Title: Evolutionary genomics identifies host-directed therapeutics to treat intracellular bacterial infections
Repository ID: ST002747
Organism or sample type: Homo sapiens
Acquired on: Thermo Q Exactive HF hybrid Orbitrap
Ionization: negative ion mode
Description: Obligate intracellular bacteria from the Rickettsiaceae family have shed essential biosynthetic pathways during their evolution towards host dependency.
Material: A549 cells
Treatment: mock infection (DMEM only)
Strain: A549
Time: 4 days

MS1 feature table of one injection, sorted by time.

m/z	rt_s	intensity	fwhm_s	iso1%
725.998	556	6.2e5	7	-
676.661	556	4.2e5	4	-
950.434	556	2.4e5	4	60
712.640	557	1.4e6	5	47
301.795	557	6.2e5	5	-
816.678	557	2.7e5	4	48
1555.981	557	2.5e5	6	-
944.771	557	2.3e5	8	-
1518.968	557	2.3e5	8	-
760.696	557	2.1e5	4	42
836.648	557	3.4e5	4	57
1503.013	557	2.9e5	10	-
1435.963	558	1.6e6	7	88
706.488	558	4.2e5	6	45
930.755	558	1.9e5	10	-
1464.999	558	2.4e5	8	-
863.694	559	3.5e5	4	63
706.990	560	3.5e5	7	-
1517.964	560	2.1e5	7	-
1499.992	560	4.2e5	7	86
561.304	560	1.8e5	8	-
508.350	561	5.6e5	11	39
466.303	561	1.8e5	11	-
918.755	561	1.7e5	6	76
394.263	561	8.2e5	11	26
753.549	561	1.7e5	8	57
507.515	561	1.0e6	5	36
822.615	561	9.9e5	8	65
894.654	561	2.0e5	6	70
804.467	562	1.2e6	5	41
780.568	562	8.4e5	9	67
1461.978	562	6.6e5	6	82
840.687	562	6.5e5	5	52
301.794	562	3.7e5	2	-
586.328	562	2.0e5	7	43
626.549	562	2.0e5	11	44
675.391	562	3.2e5	9	54
795.597	562	2.0e5	9	58
1359.972	562	1.8e5	6	77
367.244	563	6.0e5	12	-
633.344	563	2.0e5	10	-
598.517	563	1.9e5	9	-
1397.946	563	5.3e5	4	-
782.570	563	2.1e5	9	-
301.788	564	4.6e5	3	-
1504.029	564	3.6e5	7	96
1398.951	565	5.4e5	5	-
1505.953	565	2.1e5	5	93
1468.025	565	2.4e5	8	-
1466.021	566	5.2e5	7	-
301.794	566	7.4e5	3	-
350.496	567	1.8e5	8	53
700.487	567	6.7e5	8	106
1467.020	567	4.1e5	7	-
835.618	567	2.0e5	10	56
1428.833	568	3.8e5	4	-
1512.973	568	3.3e5	11	-
357.501	568	2.8e5	7	-
806.627	568	2.7e5	12	47
277.217	568	2.2e5	33	-
1428.206	568	5.4e5	8	81
581.527	568	1.8e5	5	-
508.377	568	1.7e5	4	-
301.795	569	7.0e5	3	-
357.014	569	5.1e5	7	42
357.264	569	4.8e5	7	28
1531.979	569	4.8e5	12	-
1429.266	569	1.8e5	4	-
356.999	569	6.8e5	8	-
357.250	569	6.3e5	8	-
1427.788	569	5.0e5	8	92
416.310	569	3.7e5	75	-
1513.976	569	2.7e5	12	60
935.729	569	1.9e5	6	-
694.672	569	6.6e5	5	40
777.593	569	5.2e5	10	-
1465.946	569	3.0e5	7	88
1434.014	569	1.8e5	6	-
946.750	570	2.0e5	6	-
708.689	570	7.8e5	5	49
344.135	570	5.2e5	62	-
691.673	570	2.2e5	5	55
1532.983	571	4.8e5	11	64
960.765	572	2.5e5	7	76
363.754	572	2.0e5	7	-
1492.968	573	1.8e5	9	64
1534.960	573	2.5e5	9	-
363.503	573	1.8e5	7	-
726.504	573	8.1e5	8	94
1559.000	573	2.5e5	8	-
728.009	573	1.9e5	5	-
972.765	574	2.1e5	6	-
1028.847	574	1.9e5	5	-
1389.981	575	3.0e5	7	77
986.781	575	3.0e5	5	-
1557.997	575	2.8e5	7	-
1491.965	575	1.9e5	6	-
1560.976	575	1.8e5	7	88
1027.845	575	2.7e5	5	-
1538.988	575	1.7e5	9	120
